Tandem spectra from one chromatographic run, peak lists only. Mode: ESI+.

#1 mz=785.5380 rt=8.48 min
81.0408  16%,
87.0510  24%,
99.0853  57%,
103.0443  22%,
115.0815  35%,
117.0965  100%,
131.0779  16%,
133.0881  26%,
157.1089  38%,
157.1285  63%,
175.1358  98%,
177.1187  16%,
186.1299  26%,
215.1491  28%,
233.1790  26%,
313.1982  17%,
371.2401  28%,
380.2505  15%,
389.2567  17%,
391.1949  39%,
447.2934  36%,
453.2974  16%,
477.2978  18%,
505.3350  25%,
507.2750  20%,
563.3839  16%,
565.3194  22%,
621.4107  19%,
623.3610  21%,
681.3906  20%,
682.4139  22%,
739.4409  24%,
740.4459  17%,
781.8326  16%,
782.0261  43%,
782.5294  29%

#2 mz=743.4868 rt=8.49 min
87.0487  2%,
99.0876  2%,
103.0444  3%,
108.0908  1%,
115.0801  2%,
117.0958  9%,
119.0759  1%,
147.0690  2%,
157.1084  3%,
157.1257  3%,
172.0937  1%,
175.1368  6%,
186.1284  4%,
205.1110  1%,
215.1503  1%,
233.1809  3%,
313.1971  3%,
331.2139  1%,
361.1867  2%,
371.2477  2%,
389.2536  4%,
419.2310  2%,
420.2310  1%,
447.2922  3%,
477.2696  3%,
505.3361  2%,
535.3093  2%,
536.3133  1%,
563.3799  2%,
593.3507  3%,
621.4154  2%,
651.3934  3%,
652.4010  1%,
709.4366  3%,
737.5138  2%,
743.4873  100%

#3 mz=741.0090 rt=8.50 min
99.0861  72%,
103.0434  34%,
115.0802  28%,
117.0957  74%,
147.0691  18%,
157.1090  40%,
157.1273  60%,
175.1373  100%,
186.1257  36%,
215.1490  20%,
233.1801  49%,
263.1534  18%,
331.2101  31%,
361.1832  40%,
371.2453  22%,
389.2552  40%,
419.2245  21%,
438.2870  24%,
447.2994  47%,
448.2968  18%,
467.3103  37%,
477.2735  32%,
496.3296  27%,
496.8301  18%,
505.3348  29%,
506.3392  22%,
535.3072  33%,
554.3798  20%,
563.3765  27%,
593.3538  25%,
594.3603  18%,
651.3981  26%,
679.4630  27%,
709.4317  43%,
737.4940  45%,
738.5142  19%

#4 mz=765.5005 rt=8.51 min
87.0506  2%,
99.0852  5%,
108.0911  4%,
115.0804  4%,
117.0949  11%,
118.0992  1%,
131.0737  1%,
133.0886  2%,
157.1128  3%,
175.1378  7%,
186.1295  5%,
215.1472  2%,
231.0686  2%,
233.1773  5%,
313.2027  2%,
331.2124  2%,
389.2547  4%,
405.2125  3%,
447.2926  3%,
463.2494  2%,
496.8289  1%,
505.3317  2%,
521.2999  2%,
551.3535  1%,
579.3366  3%,
637.3875  2%,
638.3876  1%,
679.4709  1%,
695.4223  4%,
736.4965  2%,
749.0737  2%,
753.4604  4%,
754.4677  2%,
762.4798  1%,
763.5447  2%,
765.5011  100%

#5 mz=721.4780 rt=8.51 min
87.0485  2%,
99.0861  2%,
103.0439  3%,
115.0810  2%,
117.0955  7%,
157.1074  2%,
157.1267  3%,
161.0868  2%,
175.1358  5%,
186.1284  2%,
233.1781  4%,
255.1594  1%,
313.2018  2%,
331.2137  2%,
371.2457  1%,
375.1992  2%,
389.2511  2%,
433.2416  2%,
434.2513  1%,
447.2962  3%,
491.2842  3%,
505.3330  3%,
549.3226  3%,
550.3203  1%,
564.3708  1%,
607.3710  3%,
608.3656  1%,
621.4106  1%,
665.4114  2%,
692.4747  2%,
718.1207  1%,
718.4584  3%,
718.7949  2%,
719.1190  2%,
719.4922  2%,
721.4746  100%

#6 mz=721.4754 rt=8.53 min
99.0874  2%,
103.0436  3%,
115.0804  2%,
117.0953  6%,
157.1116  1%,
157.1280  3%,
161.0858  1%,
175.1349  5%,
186.1275  3%,
215.1492  1%,
233.1780  4%,
244.1686  1%,
255.1565  1%,
317.1637  1%,
331.2117  2%,
371.2460  1%,
375.2014  3%,
389.2583  3%,
390.2490  1%,
433.2397  3%,
434.2430  2%,
447.2983  2%,
491.2816  3%,
505.3331  2%,
549.3290  2%,
563.3736  2%,
607.3647  3%,
664.4525  1%,
665.3935  2%,
692.4718  1%,
718.2301  1%,
718.4573  2%,
718.7874  2%,
719.1420  1%,
719.5330  1%,
721.4743  100%

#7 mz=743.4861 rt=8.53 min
87.0514  3%,
99.0842  3%,
103.0450  2%,
108.0920  2%,
115.0811  3%,
117.0964  7%,
157.1128  3%,
157.1237  3%,
175.1379  7%,
186.1281  4%,
205.1105  2%,
215.1514  2%,
233.1779  5%,
255.1623  2%,
313.1980  2%,
361.1863  2%,
380.2439  2%,
389.2538  5%,
419.2318  4%,
438.2919  2%,
447.2979  5%,
467.8109  2%,
477.2641  2%,
505.3409  5%,
525.3470  2%,
525.8555  2%,
554.3742  2%,
563.3795  2%,
565.3555  2%,
593.3602  3%,
621.4179  3%,
651.4048  3%,
652.3997  2%,
679.4656  2%,
709.4397  3%,
743.4871  100%

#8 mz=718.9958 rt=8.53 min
99.0859  30%,
103.0448  38%,
108.0901  17%,
115.0802  23%,
117.0966  100%,
157.1097  47%,
175.1384  72%,
179.1003  19%,
186.1262  36%,
215.1511  29%,
233.1760  31%,
234.1807  12%,
291.2131  20%,
331.2141  13%,
375.2007  30%,
389.2541  37%,
433.2368  26%,
434.2524  18%,
447.2968  27%,
491.2850  34%,
505.3353  15%,
547.3215  13%,
549.3213  18%,
607.3682  19%,
608.3646  16%,
665.4160  24%,
692.4692  17%,
715.4963  14%,
715.9780  19%

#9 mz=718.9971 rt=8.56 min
99.0857  47%,
103.0435  29%,
115.0808  42%,
117.0968  49%,
133.0919  23%,
157.1095  37%,
157.1238  42%,
166.0955  22%,
175.1367  100%,
186.1305  36%,
233.1805  35%,
255.1567  20%,
331.2137  18%,
371.2416  19%,
375.2080  26%,
389.2540  49%,
433.2445  25%,
447.2920  34%,
491.2838  39%,
505.3284  25%,
506.3385  21%,
607.3755  24%,
664.1050  25%,
665.4089  38%,
666.4213  32%,
692.9736  21%,
715.4843  89%,
715.9767  33%,
716.4838  23%,
716.7751  20%,
717.4409  32%

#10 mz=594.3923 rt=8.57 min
103.0440  10%,
117.0935  23%,
118.1020  8%,
175.1392  14%,
195.0973  8%,
233.1837  8%,
310.3160  9%,
313.2028  13%,
331.2147  9%,
343.1690  8%,
371.2394  10%,
389.2564  31%,
407.1984  9%,
445.2780  9%,
447.2674  10%,
447.2953  17%,
465.2419  9%,
505.3370  17%,
523.2714  8%,
563.3745  9%,
581.3162  13%,
591.3853  83%,
591.7211  100%,
592.0529  75%,
592.3858  27%

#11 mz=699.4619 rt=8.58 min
87.0466  2%,
99.0845  2%,
115.0809  3%,
117.0565  2%,
117.0941  7%,
133.0914  2%,
157.1070  2%,
157.1263  2%,
166.0956  2%,
175.1368  5%,
177.1165  2%,
186.1291  2%,
233.1791  2%,
371.2471  1%,
389.2137  2%,
389.2514  4%,
390.2601  2%,
447.2576  4%,
447.2997  4%,
505.3165  3%,
563.3479  3%,
564.3436  1%,
621.3871  3%,
622.3877  2%,
639.4307  2%,
639.7648  3%,
663.4483  1%,
670.4642  4%,
679.4216  4%,
681.4335  2%,
695.4695  1%,
696.2147  1%,
696.4629  2%,
697.0857  4%,
697.4181  4%,
699.4622  100%

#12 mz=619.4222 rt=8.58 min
87.0494  42%,
89.0662  22%,
99.0861  55%,
115.0818  41%,
117.0972  100%,
131.0729  20%,
133.0885  30%,
144.0833  19%,
175.1364  76%,
233.1785  50%,
255.1566  31%,
313.2022  36%,
368.2085  28%,
371.2393  21%,
389.2557  55%,
426.2537  27%,
445.2760  20%,
447.2941  54%,
455.2735  18%,
481.2639  39%,
484.2945  20%,
505.3337  51%,
513.8226  20%,
558.0130  20%,
563.3759  21%,
571.3586  29%,
597.3465  45%

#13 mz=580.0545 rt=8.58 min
87.0504  27%,
103.0442  42%,
117.0981  34%,
133.0914  18%,
175.1387  47%,
331.2095  21%,
363.1656  24%,
389.2490  31%,
390.2539  16%,
421.2065  25%,
447.2994  29%,
505.3401  26%,
541.8309  19%,
563.3676  27%,
576.7106  64%,
577.0456  100%,
577.3840  78%,
577.7161  24%

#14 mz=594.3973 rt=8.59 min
87.0502  6%,
117.0955  11%,
133.0936  5%,
175.1382  15%,
313.2028  8%,
331.2064  5%,
371.2423  6%,
389.2372  5%,
389.2595  6%,
407.2070  6%,
418.2433  6%,
437.2334  14%,
447.2651  6%,
447.2962  9%,
448.2962  6%,
503.3185  5%,
505.3354  8%,
563.3817  7%,
581.3244  6%,
591.3862  85%,
591.7208  100%,
592.0590  44%,
592.3840  31%,
592.7185  7%

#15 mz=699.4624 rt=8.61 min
87.0508  2%,
99.0849  2%,
115.0806  2%,
117.0612  2%,
117.0962  5%,
133.0910  1%,
157.1075  2%,
157.1265  3%,
175.1372  4%,
186.1286  1%,
233.1758  3%,
255.1634  1%,
313.2036  2%,
371.2401  1%,
389.2175  3%,
389.2536  5%,
447.2434  2%,
447.3005  2%,
448.2960  2%,
505.3079  4%,
506.3101  1%,
563.3403  3%,
563.3778  2%,
564.3455  1%,
621.3818  3%,
622.3959  2%,
640.1015  2%,
670.4640  2%,
670.9558  2%,
671.4514  1%,
679.4266  2%,
680.4372  2%,
696.2042  1%,
696.4690  3%,
697.4321  2%,
699.4608  100%

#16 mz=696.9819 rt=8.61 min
87.0485  18%,
99.0849  31%,
115.0810  32%,
117.0588  22%,
117.0967  100%,
133.0910  23%,
157.1102  24%,
157.1261  38%,
175.1000  16%,
175.1367  92%,
186.1300  29%,
215.1492  22%,
233.1776  30%,
255.1580  19%,
291.1831  21%,
291.2207  15%,
313.2008  27%,
331.2138  20%,
389.2177  22%,
389.2511  29%,
390.2567  16%,
431.2744  21%,
447.2847  39%,
505.2996  48%,
505.3396  24%,
506.3159  21%,
563.3395  24%,
563.3741  29%,
564.3362  14%,
621.3820  29%,
670.4595  44%,
670.9564  15%,
671.4627  16%,
679.4088  18%,
693.4486  25%,
695.4464  18%

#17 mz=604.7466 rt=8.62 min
115.0796  30%,
117.0955  100%,
175.1377  20%,
255.1553  25%,
313.2051  42%,
331.2134  35%,
389.2542  54%,
404.2382  23%,
433.2588  38%,
437.2399  21%,
447.2933  68%,
505.3427  39%,
520.8241  27%,
553.3197  38%,
554.3185  23%

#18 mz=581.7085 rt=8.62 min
87.0457  5%,
115.0813  6%,
117.0954  8%,
133.0917  7%,
157.1246  5%,
175.1382  9%,
255.1638  5%,
313.2034  6%,
331.2091  8%,
363.1670  7%,
371.2426  10%,
389.2554  17%,
425.2469  6%,
429.2849  9%,
447.2889  13%,
505.3324  7%,
563.3823  7%,
581.7072  100%

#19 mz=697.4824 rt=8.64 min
87.0488  35%,
99.0845  32%,
115.0807  44%,
117.0602  62%,
117.0948  78%,
118.0991  22%,
144.0837  24%,
157.1095  26%,
157.1279  48%,
175.1079  20%,
175.1375  100%,
177.1200  32%,
187.1334  19%,
210.0466  23%,
233.1810  25%,
313.1939  29%,
331.2082  22%,
387.2299  19%,
389.2234  52%,
389.2502  71%,
390.2303  18%,
447.2598  53%,
447.2922  64%,
449.2765  26%,
505.2988  50%,
506.3189  20%,
519.3433  19%,
621.3995  28%,
639.4279  24%,
670.4526  61%,
670.9536  44%,
671.4701  37%,
679.4346  31%,
680.4318  18%,
693.9708  46%,
695.4780  20%

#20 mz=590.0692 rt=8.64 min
89.0628  30%,
99.0868  44%,
117.0950  39%,
175.1382  30%,
177.1123  26%,
217.1218  29%,
255.1601  24%,
331.2180  35%,
371.2411  26%,
389.2502  65%,
390.2574  38%,
393.2096  59%,
411.2533  32%,
429.2865  28%,
447.2963  100%,
448.2991  30%,
469.2985  28%,
505.3306  50%,
509.3000  33%,
563.3755  53%,
567.3393  36%,
587.5424  31%

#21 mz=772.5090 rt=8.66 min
87.0506  2%,
99.0855  3%,
108.0885  2%,
115.0802  3%,
117.0958  11%,
147.0683  2%,
157.1084  5%,
175.1363  7%,
186.1281  4%,
233.1786  4%,
244.1727  1%,
255.1634  1%,
291.2190  2%,
313.2026  1%,
331.2126  2%,
361.1877  2%,
389.2516  5%,
419.2221  3%,
429.2830  2%,
447.2941  4%,
467.3097  1%,
477.2697  2%,
505.3349  4%,
535.3054  3%,
563.3731  3%,
593.3464  3%,
607.4111  2%,
621.4150  2%,
651.3961  4%,
679.4608  2%,
709.4427  4%,
710.4363  2%,
767.4817  4%,
768.4780  2%,
770.5012  2%,
772.5075  100%

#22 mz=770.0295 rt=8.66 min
87.0504  25%,
99.0853  43%,
103.0435  36%,
115.0803  47%,
117.0953  86%,
157.1058  31%,
157.1300  23%,
166.1311  16%,
172.0972  15%,
175.1375  100%,
186.1274  32%,
205.1118  29%,
215.1525  15%,
233.1792  52%,
244.1690  24%,
313.1976  27%,
331.2154  29%,
361.1865  23%,
389.2512  38%,
390.2612  17%,
419.2303  21%,
429.2800  18%,
447.2919  32%,
477.2574  17%,
505.3329  32%,
535.3161  20%,
563.3701  26%,
593.3467  28%,
594.3469  17%,
651.3915  36%,
652.4068  15%,
709.4365  34%,
710.4381  14%,
745.1865  22%,
767.4898  25%,
768.4724  19%

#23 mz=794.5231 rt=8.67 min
81.0373  2%,
87.0482  2%,
99.0866  4%,
103.0434  3%,
115.0797  3%,
117.0959  14%,
157.1089  4%,
157.1258  3%,
165.0862  2%,
175.1369  9%,
186.1272  5%,
215.1501  2%,
233.1776  3%,
291.2200  2%,
313.1984  3%,
331.2134  2%,
371.2462  2%,
389.2522  4%,
405.2152  3%,
447.2972  5%,
453.2929  2%,
463.2507  2%,
467.3106  2%,
505.3400  5%,
506.3347  3%,
511.3398  2%,
521.3026  3%,
563.3859  2%,
579.3384  2%,
580.3376  2%,
637.3839  3%,
695.4250  4%,
737.5021  2%,
753.4599  4%,
791.5154  2%,
794.5217  100%

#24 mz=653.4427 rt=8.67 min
87.0490  19%,
89.0638  19%,
99.0848  30%,
115.0798  30%,
117.0962  100%,
133.0902  50%,
147.1039  20%,
151.1031  18%,
175.1357  50%,
177.1177  25%,
233.1777  25%,
313.2054  21%,
347.1968  17%,
375.2378  18%,
389.2504  29%,
391.2376  18%,
421.2399  23%,
431.2744  17%,
435.2595  30%,
447.2959  27%,
449.2685  24%,
455.2554  19%,
487.3231  23%,
490.3163  20%,
546.3809  17%,
579.3654  26%,
595.4012  22%,
595.7321  28%,
596.4030  17%,
649.7640  22%,
650.0859  39%,
650.4221  19%,
651.4053  20%

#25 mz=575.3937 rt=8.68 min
87.0463  25%,
99.0883  29%,
115.0791  28%,
117.0960  56%,
133.0885  29%,
157.1301  31%,
233.1764  32%,
313.2101  31%,
331.1916  29%,
371.2404  26%,
389.2456  45%,
447.2919  100%,
448.3002  28%,
505.3354  73%,
523.3123  37%,
563.3685  33%,
572.0411  27%,
573.3563  35%,
573.4193  29%

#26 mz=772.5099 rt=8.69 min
87.0491  3%,
99.0863  3%,
103.0427  2%,
115.0787  4%,
117.0952  10%,
147.0694  2%,
157.1091  3%,
157.1252  3%,
175.1370  8%,
186.1291  3%,
205.1131  1%,
233.1774  4%,
291.2223  1%,
313.1943  2%,
331.2112  2%,
361.1852  1%,
371.2413  3%,
389.2550  5%,
409.2681  1%,
419.2273  5%,
447.2934  3%,
477.2697  3%,
505.3352  3%,
506.3449  2%,
535.3143  3%,
563.3793  2%,
593.3517  3%,
651.3914  4%,
652.3994  2%,
679.4550  2%,
709.4379  5%,
710.4410  3%,
737.5038  2%,
767.4774  3%,
768.4811  2%,
772.5085  100%

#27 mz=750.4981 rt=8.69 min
87.0506  2%,
89.0650  1%,
99.0849  1%,
103.0425  3%,
108.0914  1%,
115.0812  2%,
117.0956  6%,
157.1071  3%,
157.1280  4%,
161.0857  2%,
175.1379  7%,
186.1287  2%,
219.1268  1%,
233.1773  6%,
244.1751  2%,
313.2019  3%,
375.2031  2%,
389.2543  4%,
433.2478  3%,
434.2507  2%,
447.2969  5%,
491.2899  3%,
492.2930  1%,
505.3352  3%,
549.3284  3%,
563.3708  2%,
607.3668  3%,
665.4028  4%,
679.4595  2%,
723.4503  3%,
747.4863  8%,
747.8241  9%,
748.1503  5%,
748.4913  4%,
748.8124  3%,
750.4959  100%

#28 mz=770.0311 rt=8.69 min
81.0373  20%,
87.0486  17%,
99.0858  50%,
103.0429  17%,
108.0908  16%,
115.0810  41%,
117.0949  100%,
157.1065  19%,
157.1240  45%,
159.1413  13%,
172.0958  18%,
175.1382  85%,
176.1408  24%,
177.1185  13%,
186.1267  27%,
205.1100  17%,
215.1489  18%,
233.1790  56%,
291.2244  13%,
313.2052  14%,
361.1847  36%,
389.2541  29%,
419.2322  18%,
447.2910  35%,
477.2672  21%,
505.3360  20%,
563.3842  23%,
593.3511  30%,
594.3445  14%,
651.3886  29%,
709.4194  20%,
766.0221  13%,
766.5173  40%,
767.0054  18%,
767.4807  51%,
768.4758  30%

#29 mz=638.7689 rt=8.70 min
87.0506  37%,
89.0650  43%,
99.0840  28%,
108.0914  24%,
115.0836  28%,
117.0950  100%,
133.0912  50%,
157.1257  46%,
175.1360  77%,
177.1143  24%,
215.1536  29%,
233.1783  48%,
291.2208  27%,
313.1996  33%,
371.2391  30%,
389.2546  73%,
419.2615  26%,
435.2599  31%,
447.3017  40%,
449.2707  24%,
460.8157  25%,
505.3350  37%,
521.3173  24%,
581.3490  27%,
597.3489  25%,
621.4055  33%,
635.4219  46%,
635.7422  41%

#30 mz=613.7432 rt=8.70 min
89.0632  21%,
99.0854  27%,
115.0778  17%,
117.0957  33%,
133.0885  46%,
151.0691  19%,
175.1367  38%,
221.1431  19%,
354.0768  23%,
389.2539  22%,
447.2576  17%,
447.2883  26%,
563.3645  28%,
607.4035  24%,
610.6312  20%,
610.7319  71%,
611.0704  100%,
611.3989  79%,
611.7341  27%,
612.0441  31%

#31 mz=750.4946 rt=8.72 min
81.0365  2%,
99.0867  2%,
103.0438  2%,
115.0805  3%,
117.0960  7%,
137.1119  1%,
157.1078  4%,
157.1264  2%,
175.1378  6%,
186.1297  1%,
215.1509  2%,
233.1789  3%,
313.2002  2%,
331.2240  2%,
371.2456  1%,
375.2018  2%,
389.2520  3%,
390.2585  1%,
433.2438  3%,
447.2953  3%,
491.2845  2%,
505.3324  2%,
549.3177  3%,
563.3795  2%,
607.3683  3%,
621.4187  2%,
665.4067  2%,
679.4625  2%,
723.4503  2%,
724.4458  2%,
747.4852  9%,
747.8219  8%,
748.1538  6%,
748.4844  4%,
748.8114  2%,
750.4966  100%

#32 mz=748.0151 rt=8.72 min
87.0510  8%,
103.0452  8%,
108.0924  7%,
115.0801  10%,
117.0960  34%,
133.0921  12%,
157.1259  13%,
159.1449  6%,
161.0872  8%,
175.1370  23%,
186.1260  10%,
233.1787  12%,
313.2071  6%,
375.2024  8%,
389.2485  9%,
433.2489  12%,
447.2953  12%,
491.2804  7%,
549.3270  13%,
563.3895  6%,
607.3685  8%,
622.4163  6%,
665.4109  10%,
688.4578  10%,
688.8044  6%,
721.4936  6%,
722.0004  7%,
723.4586  11%,
744.4979  6%,
744.8523  72%,
745.0014  7%,
745.1127  6%,
745.1826  100%,
745.5146  58%,
745.8483  25%,
746.1859  15%

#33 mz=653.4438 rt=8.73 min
87.0491  43%,
89.0668  33%,
99.0843  43%,
103.0449  33%,
117.0951  100%,
133.0900  82%,
137.1139  25%,
157.1242  48%,
175.1364  95%,
177.1183  35%,
186.1317  34%,
188.1049  25%,
233.1780  32%,
313.2024  34%,
331.2094  36%,
371.2420  36%,
389.2560  52%,
390.2432  30%,
396.2512  26%,
419.2491  42%,
447.2948  48%,
505.3346  58%,
535.3303  26%,
563.3762  41%,
641.3741  55%,
650.4265  46%,
651.4246  48%

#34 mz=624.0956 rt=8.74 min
87.0506  10%,
89.0635  17%,
99.0864  20%,
103.0458  16%,
117.0962  39%,
133.0942  20%,
157.1284  22%,
175.1386  39%,
177.1133  14%,
233.1804  14%,
371.2422  12%,
389.2550  23%,
390.2587  9%,
405.2410  11%,
429.2789  9%,
433.2653  12%,
447.2951  25%,
451.2155  13%,
462.2824  10%,
469.2798  11%,
491.3038  12%,
495.2834  10%,
505.3355  16%,
509.2994  12%,
535.3513  10%,
540.0128  10%,
549.3527  11%,
563.3813  30%,
579.3843  17%,
620.7349  9%,
621.3952  24%,
622.0319  100%

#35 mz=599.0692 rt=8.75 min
87.0503  12%,
99.0866  11%,
103.0447  11%,
115.0796  15%,
117.0964  48%,
133.0906  11%,
157.1279  13%,
175.1392  23%,
186.1273  14%,
233.1808  11%,
313.2008  21%,
331.2054  10%,
351.2285  14%,
363.1643  23%,
371.2403  17%,
389.2519  35%,
421.2061  15%,
447.2920  42%,
479.2516  15%,
505.3364  37%,
537.2855  16%,
563.3785  13%,
595.3357  25%,
596.0570  96%,
596.3223  10%,
596.3909  100%,
596.7266  48%,
597.0670  23%

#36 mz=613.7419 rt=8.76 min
99.0866  7%,
103.0430  5%,
108.0906  6%,
115.0786  8%,
117.0796  4%,
117.0957  16%,
144.0822  5%,
157.1284  5%,
175.1357  7%,
197.1196  6%,
233.1802  7%,
255.1684  5%,
313.1976  5%,
331.2170  6%,
360.1977  4%,
371.2420  5%,
389.2542  16%,
390.2598  6%,
407.1932  5%,
447.2673  7%,
447.2943  9%,
465.2393  6%,
505.3367  10%,
563.3430  7%,
581.3179  11%,
592.3663  5%,
610.0519  6%,
610.3802  5%,
610.7360  89%,
611.0695  100%,
611.4018  47%,
611.7390  15%,
612.0756  8%,
612.1569  5%

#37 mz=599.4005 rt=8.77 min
79.0716  9%,
103.0423  17%,
115.0822  12%,
117.0767  8%,
117.0957  27%,
133.0900  10%,
175.1374  14%,
177.1167  7%,
313.2004  11%,
331.2172  11%,
363.1653  22%,
371.2459  14%,
389.2479  30%,
421.2069  14%,
425.2517  8%,
425.7497  11%,
429.2836  9%,
447.2942  26%,
479.2688  12%,
505.3419  18%,
537.2928  13%,
563.3763  18%,
596.0602  57%,
596.3950  100%,
596.7307  62%,
597.0610  47%,
597.3208  9%,
597.3892  17%

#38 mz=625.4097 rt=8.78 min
87.0491  4%,
99.0859  8%,
115.0802  6%,
117.0960  13%,
133.0922  9%,
144.0812  5%,
157.1263  7%,
175.1374  10%,
233.1810  5%,
313.1998  6%,
331.2134  6%,
389.2552  12%,
433.2712  6%,
437.2379  6%,
447.2971  13%,
462.2815  8%,
491.3000  5%,
491.8067  5%,
495.2831  4%,
505.3381  8%,
549.3545  3%,
549.8641  4%,
553.3224  5%,
563.3787  7%,
564.3860  5%,
611.3629  10%,
621.4238  6%,
622.0335  19%,
622.4258  4%,
622.7335  10%,
623.0590  9%,
623.3949  8%,
623.7432  4%,
625.4122  100%

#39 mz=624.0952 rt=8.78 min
87.0482  10%,
89.0652  11%,
108.0901  10%,
115.0800  18%,
117.0955  63%,
133.0910  36%,
157.1087  11%,
157.1255  15%,
175.1403  16%,
186.1290  13%,
313.2019  14%,
331.2134  13%,
389.2545  44%,
433.2661  19%,
437.2364  11%,
447.3016  28%,
463.2967  12%,
495.2784  14%,
505.3350  25%,
520.8328  9%,
540.0123  12%,
553.3220  13%,
563.3757  12%,
564.3791  10%,
607.3809  9%,
611.3601  18%,
620.7275  11%,
621.4139  24%,
622.0315  100%,
622.4232  12%

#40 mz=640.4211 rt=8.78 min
89.0658  6%,
99.0854  8%,
117.0965  34%,
133.0889  8%,
175.1357  12%,
233.1764  7%,
313.2018  7%,
331.2072  6%,
389.2524  16%,
390.2585  5%,
426.7534  5%,
429.2855  5%,
447.2875  11%,
448.3028  8%,
455.2744  7%,
481.2615  5%,
484.2980  8%,
487.3253  5%,
503.3190  5%,
505.3315  15%,
513.3105  6%,
539.2993  6%,
563.3854  9%,
597.3406  6%,
600.3856  6%,
621.4233  5%,
637.4186  8%,
637.6903  9%,
637.9222  10%,
638.1782  5%,
638.3680  8%,
638.7261  6%,
640.4235  100%

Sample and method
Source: Mus musculus
MS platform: impact
Sample: time: day 14 post-infection; health: Chagas disease (infected); infection phase: post; method: LC-MS C18 positive ESI, maXis Impact; treatment: Trypanosoma cruzi infection (CL+Luc); material: feces; extract: 50% methanol; latitude and longitude as deposited: 32.84 N, 117.26 W
Keywords: Chagas, fecal, Trypanosoma cruzi
